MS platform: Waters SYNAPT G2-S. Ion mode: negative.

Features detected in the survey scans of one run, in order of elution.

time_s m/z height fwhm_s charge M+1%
409 649.361 2.1e4 25 1 34
409 675.342 3.8e3 17 - -
409 423.276 3.5e3 34 - -
409 564.262 2.5e3 20 - -
412 501.324 2.8e4 20 - -
412 661.361 9.6e3 20 - -
412 487.307 9.5e3 17 1 33
412 832.514 7.0e3 190 1 47
412 782.499 5.9e3 169 1 51
412 339.201 5.4e3 41 1 24
412 621.332 3.3e3 17 - -
412 663.372 1.7e3 29 1 47
412 780.484 1.4e3 78 - -
417 561.311 1.8e4 17 - -
417 534.316 5.5e3 22 - -
417 329.234 3.2e3 20 - -
417 529.287 1.9e3 25 - -
417 347.187 1.0e3 41 - -
417 805.485 8.2e2 90 - -
417 721.477 8.0e2 58 - -
421 811.534 9.2e3 173 - -
421 465.306 3.3e3 17 1 21
421 357.142 2.4e3 41 1 16
421 485.292 1.8e3 32 - -
421 288.620 1.4e3 17 - -
421 774.535 9.8e2 83 - -
425 407.281 7.5e5 16 1 22
425 453.287 3.6e5 16 1 24
425 475.269 1.2e5 16 1 24
425 837.551 5.6e4 16 1 49
425 543.257 1.3e4 16 - -
425 489.323 8.4e3 16 - -
425 818.577 3.9e3 16 1 23
425 813.549 3.5e3 16 - -
425 661.326 8.2e2 32 1 58
429 498.291 3.7e5 17 1 25
429 267.114 1.2e4 20 - -
429 659.346 3.3e3 25 1 42
429 178.067 1.6e3 46 - -
433 531.301 1.7e4 16 1 25
